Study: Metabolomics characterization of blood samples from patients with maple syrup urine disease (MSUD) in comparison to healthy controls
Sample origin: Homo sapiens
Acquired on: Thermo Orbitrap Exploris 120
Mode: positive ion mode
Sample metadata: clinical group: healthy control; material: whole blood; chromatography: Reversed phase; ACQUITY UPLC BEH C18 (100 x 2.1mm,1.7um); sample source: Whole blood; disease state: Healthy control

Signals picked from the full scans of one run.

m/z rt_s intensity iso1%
252.8658 29 2.2e5 -
486.6892 29 2.1e5 -
700.6334 29 2.1e5 -
616.6705 29 1.9e5 -
180.8831 29 1.8e5 -
356.7695 29 1.4e5 -
606.6395 29 1.3e5 -
212.0796 29 1.3e6 -
194.0326 29 1.3e6 -
482.6946 29 1.3e6 -
414.7070 29 1.3e6 -
498.6685 29 1.2e6 -
227.1156 29 1.1e6 -
480.6971 29 1.0e6 -
216.0146 29 9.1e5 -
340.7744 29 8.3e5 -
338.7770 29 8.0e5 -
496.6711 29 7.7e5 -
466.7205 29 7.5e5 -
227.2230 29 7.3e5 -
484.6919 29 6.7e5 -
500.6658 29 6.5e5 -
464.7231 29 6.3e5 -
354.7510 29 6.2e5 -
392.7879 29 6.1e5 -
550.6821 29 5.5e5 -
356.7485 29 5.3e5 -
322.8031 29 5.2e5 -
514.6422 29 5.2e5 -
564.6588 29 5.0e5 -
708.5763 29 4.6e5 -
324.8004 29 4.4e5 -
151.9511 29 4.4e5 -
548.6851 29 4.2e5 -
198.8543 29 4.0e5 -
568.6534 29 3.7e5 -
468.7179 29 3.5e5 -
640.5886 29 3.4e5 -
580.6323 29 3.4e5 -
552.6796 29 3.3e5 -
558.6242 29 3.1e5 -
642.5855 29 3.1e5 -
700.5447 29 2.8e5 -
740.5252 29 2.7e5 -
155.0791 29 2.4e5 -
608.6393 29 2.3e5 -
199.0844 29 2.2e5 -
338.7979 29 2.1e5 -
374.8165 29 2.1e5 -
174.1237 29 1.4e6 -
222.0292 29 1.3e6 -
220.1057 29 1.1e6 -
181.9616 29 1.1e6 -
398.7329 29 1.0e6 -
412.7096 29 9.5e5 -
472.6656 29 8.6e5 -
396.7356 29 8.3e5 -
198.1237 29 8.1e5 -
346.7195 29 7.4e5 -
488.6396 29 7.4e5 -
240.8389 29 6.7e5 -
474.6629 29 5.5e5 -
344.7221 29 5.5e5 -
208.0483 29 5.3e5 -
175.1441 29 5.2e5 -
556.6271 29 5.2e5 -
490.6368 29 5.1e5 -
416.7045 29 5.1e5 -
400.7304 29 4.7e5 -
470.6683 29 4.6e5 -
161.1285 29 4.6e5 -
486.6423 29 4.2e5 -
178.0587 29 4.1e5 -
382.7589 29 4.0e5 -
540.6530 29 4.0e5 -
348.7171 29 3.9e5 -
380.7617 29 3.9e5 -
206.0553 29 3.7e5 -
430.6807 29 3.2e5 -
454.6946 29 3.2e5 -
428.6836 29 3.0e5 -
458.6889 29 2.7e5 -
306.8291 29 2.6e5 -
342.7719 29 2.5e5 -
542.6507 29 2.5e5 -
381.1674 29 2.4e5 -
210.9706 29 1.6e5 -
208.9725 30 1.1e6 -
280.0920 30 1.1e6 -
330.7455 30 1.0e6 -
238.8418 30 9.6e5 -
404.6780 30 7.3e5 -
328.7483 30 7.2e5 -
165.9668 30 6.7e5 -
456.6916 30 5.8e5 -
462.6368 30 5.6e5 -
314.7715 30 5.5e5 -
312.7743 30 5.2e5 -
478.6107 30 4.9e5 -
464.6341 30 4.8e5 -
332.7429 30 4.4e5 -
406.6755 30 4.3e5 -
402.6808 30 4.3e5 -
480.6080 30 4.2e5 -
165.9877 30 3.8e5 -
390.7015 30 3.7e5 -
386.7069 30 3.5e5 -
476.6134 30 2.9e5 -
546.5985 30 2.4e5 -
239.9201 30 1.9e5 -
242.8365 30 1.7e5 -
98.9191 30 1.1e6 -
388.7041 30 6.4e5 -
192.9986 30 4.8e5 -
270.8104 30 4.1e5 -
180.9039 30 4.1e5 -
344.7429 30 3.5e5 -
328.7691 30 2.3e5 -
522.5928 30 2.3e5 -
330.7663 30 2.2e5 -
203.9319 30 2.2e5 -
284.8729 30 2.1e5 -
288.7820 30 2.0e5 -
255.8941 30 2.0e5 -
198.8759 30 1.9e5 -
282.9051 30 1.5e5 -
362.7145 30 1.3e5 -
246.7841 30 1.5e6 -
260.7608 30 1.5e6 -
468.5819 30 1.5e6 -
470.5791 30 1.4e6 -
196.8779 30 1.4e6 -
394.6492 30 1.4e6 -
454.6051 30 1.4e6 -
244.7869 30 1.3e6 -
169.0584 30 1.3e6 -
338.6879 30 1.2e6 -
334.6934 30 1.2e6 -
302.7455 30 1.2e6 -
396.6464 30 1.2e6 -
306.7399 30 1.1e6 -
188.8253 30 1.1e6 -
378.6752 30 9.9e5 -
436.6340 30 8.8e5 -
528.5379 30 8.7e5 -
438.6311 30 8.6e5 -
171.0166 30 8.4e5 -
380.6725 30 8.2e5 -
456.6024 30 8.1e5 -
526.5407 30 7.7e5 -
472.5764 30 7.6e5 -
185.9597 30 7.5e5 -
512.5638 30 6.9e5 -
450.6107 30 6.6e5 -
392.6520 30 6.6e5 -
175.1189 30 6.5e5 -
376.6781 30 6.5e5 -
324.7113 30 6.3e5 -
246.9170 30 6.2e5 -
163.9778 30 6.0e5 -
398.6437 30 5.9e5 -
510.5667 30 5.8e5 -
410.6231 30 5.7e5 -
530.5352 30 5.6e5 -
602.4706 30 5.4e5 -
466.5847 30 5.4e5 -
412.6205 30 5.2e5 -
546.5092 30 5.1e5 -
296.9207 30 5.1e5 -
167.0218 30 5.0e5 -
544.5118 30 4.9e5 -
586.4962 30 4.5e5 -
440.6284 30 4.4e5 -
340.6854 30 4.4e5 -
214.8499 30 4.3e5 -
514.5612 30 4.3e5 -
434.6366 30 4.2e5 -
275.8662 30 4.1e5 -
542.5148 30 4.0e5 -
158.9220 30 4.0e5 -
600.4735 30 3.9e5 -
123.5944 30 3.9e5 -
382.6697 30 3.6e5 -
584.4995 30 3.4e5 -
408.6261 30 3.3e5 -
364.6986 30 3.3e5 -
354.8793 30 3.3e5 -
486.5532 30 3.2e5 -
496.5900 30 3.2e5 -
286.7843 30 3.2e5 -
474.5738 30 3.2e5 -
286.7716 30 3.2e5 -
308.7372 30 3.0e5 -
346.7402 30 3.0e5 -
422.6573 30 2.9e5 -
356.8767 30 2.7e5 -
290.7659 30 2.7e5 -
209.9565 30 2.6e5 -
254.0190 30 2.5e5 -
191.0403 30 2.4e5 -
414.6180 30 2.4e5 -
176.8940 30 2.4e5 -
228.8130 30 2.3e5 -
155.0428 30 2.3e5 -
458.5999 30 2.3e5 -
335.8222 30 2.3e5 -
282.9442 30 2.3e5 -
524.5436 30 2.3e5 -
333.8251 30 2.2e5 -
508.5694 30 2.1e5 -
420.6727 30 2.1e5 -
372.8507 30 2.0e5 -
404.6988 30 2.0e5 -
409.7547 30 2.0e5 -
266.7531 30 2.0e5 -
370.8533 30 2.0e5 -
309.0582 30 2.0e5 -
277.8639 30 1.9e5 -
351.7961 30 1.8e5 -
349.7989 30 1.8e5 -
80.9479 30 1.7e5 -
291.9749 30 1.7e5 -
269.9097 30 1.6e5 -
338.9055 30 1.6e5 -
317.8511 30 1.6e5 -
168.0058 30 1.5e5 -
360.7168 30 1.5e5 -
478.6315 30 1.4e5 -
324.7585 30 1.4e5 -
340.9026 30 1.4e5 -
110.0715 30 1.3e5 -
412.8381 30 1.3e5 -
261.8894 30 1.2e5 -
170.8543 30 1.2e6 -
172.8513 30 8.0e5 -
195.9773 30 5.9e5 -
188.1393 30 4.3e5 -
288.7686 30 4.1e5 -
362.7013 30 3.7e5 -
484.5559 30 3.6e5 -
420.6599 30 3.2e5 -
230.9431 30 3.1e5 -
259.8924 30 2.7e5 -
230.8101 30 2.6e5 -
306.7870 30 2.5e5 -
190.8232 30 2.4e5 -
532.5324 30 2.4e5 -
253.9359 30 2.4e5 -
298.9181 30 2.4e5 -
83.0217 30 2.1e5 -
308.7844 30 2.1e5 -
76.0393 30 2.1e5 -
158.0214 30 2.0e5 -
430.8091 30 1.9e5 -
377.8454 30 1.9e5 -
360.7041 30 1.9e5 -
483.6873 30 1.2e5 -
245.9541 31 8.5e5 -
261.9280 31 6.8e5 -
319.8867 31 5.4e5 -
180.0033 31 4.9e5 -
276.9852 31 3.4e5 -
297.9047 31 2.6e5 -
142.0475 31 2.6e5 -
321.8841 31 2.5e5 -
119.0852 31 2.4e5 -
272.9773 31 2.4e5 -
281.9308 31 2.3e5 -
225.9702 31 2.0e5 -
350.9178 31 1.8e5 -
263.9262 31 1.5e5 -
336.9487 31 1.2e5 -
207.9982 31 1.4e6 -
243.1834 31 9.8e5 -
186.0163 31 9.4e5 -
279.0477 31 7.3e5 -
235.0214 31 4.1e5 -
245.1804 31 3.0e5 -
208.9612 31 3.0e5 -
229.9801 31 2.9e5 -
152.0318 31 2.4e5 -
252.0148 31 2.0e5 -
257.0034 31 1.9e5 -
192.0243 31 1.8e5 -
306.9381 31 1.8e5 -
343.9309 31 1.6e5 -
151.0478 31 1.4e5 -
214.0589 31 1.5e6 -
170.0424 31 1.0e6 -
156.0421 31 9.0e5 -
383.1160 31 6.9e5 17
145.0496 31 6.6e5 -
246.1812 31 3.7e5 -
268.9823 31 3.5e5 -
338.9853 31 3.1e5 -
298.9929 31 2.5e5 -
263.0737 31 2.0e5 -
253.0083 31 1.8e5 -
323.0114 31 1.7e5 -
236.0408 31 1.7e5 -
198.0526 31 1.7e5 -
205.0682 31 1.5e5 -
265.2121 31 1.4e5 -
319.1612 31 1.3e5 -
226.9718 31 1.2e5 -
294.8548 31 1.1e5 -
133.0609 32 1.2e6 -
106.0501 32 1.1e6 -
198.0849 32 3.5e5 -
378.9592 32 3.0e5 -
256.1027 32 2.0e5 -
142.0265 32 1.7e5 -
263.1965 32 1.7e5 -
183.0862 32 1.6e5 -
309.1293 32 1.5e5 -
152.0376 32 1.1e5 -
184.0733 32 8.1e5 6
134.0449 32 7.8e5 -
102.0552 32 7.8e5 -
146.0812 32 7.1e5 8
216.0631 32 6.2e5 -
84.0445 32 4.6e5 -
132.0656 32 4.6e5 -
223.0924 32 3.6e5 -
270.1183 32 3.4e5 -
74.0600 32 2.8e5 -
241.1031 32 2.3e5 -
260.0530 32 2.2e5 -
163.1097 32 1.9e5 -
191.0663 32 1.9e5 -
88.0394 32 1.8e5 -
336.1400 32 1.3e5 -
320.0742 32 1.2e5 -
408.0902 32 1.1e5 -
350.0846 32 1.1e5 -
166.0532 32 1.1e6 -
76.0757 32 8.8e5 -
171.0053 32 5.3e5 -
308.1088 32 2.6e5 -
179.0550 32 1.5e5 -
290.0983 32 1.4e5 -
262.1397 32 1.3e5 -
109.0286 32 1.3e5 -
117.0661 32 1.2e5 -
338.0653 32 3.8e5 15
113.0001 32 2.4e5 -
132.1020 32 2.2e5 -
277.1758 32 2.1e5 -
374.0419 32 1.7e5 -
265.0231 32 1.6e5 -
260.1354 32 1.4e5 -
223.0812 32 1.3e5 -
356.0758 33 7.9e5 12
325.1129 33 7.8e5 15
212.0431 33 6.3e5 -
97.0286 33 4.7e5 -
252.1078 33 4.5e5 -
159.0513 33 3.4e5 -
225.0158 33 3.1e5 -
84.0809 33 3.0e5 -
273.1557 33 2.5e5 -
133.0496 33 2.0e5 -
94.0653 33 1.4e5 -
488.0568 33 1.3e5 -
278.0805 33 1.1e5 -
173.0209 33 1.0e5 -
227.1251 33 1.2e6 10
340.0809 33 9.5e5 11
127.0391 33 6.7e5 8
180.0866 33 6.4e5 7
85.0285 33 5.7e5 -
243.0265 33 4.1e5 -
187.0002 33 3.9e5 -
432.1712 33 2.2e5 -
347.1673 33 1.7e5 -
115.0391 33 1.6e5 -
456.1827 33 1.1e5 -
270.9667 33 1.1e5 -
163.0601 33 3.9e5 -
490.1768 33 3.3e5 17
182.0481 33 2.1e5 -
462.1817 33 1.6e5 -
447.0679 33 1.5e5 -
115.0634 33 1.1e5 -
381.0794 33 5.9e5 18
365.1054 33 5.0e5 15
308.0911 33 3.7e5 9
310.1133 33 2.4e5 -
117.0548 33 2.2e5 -
403.1559 33 1.7e5 -
441.1005 33 1.4e5 -
191.0187 33 1.3e5 -
277.0320 33 1.1e5 -
360.1501 34 1.0e6 13
138.0550 34 6.8e5 -
170.0326 34 5.3e5 -
489.1148 34 3.5e5 -
115.0868 34 1.3e5 -
341.0034 34 1.1e6 -
323.1450 34 6.6e5 -
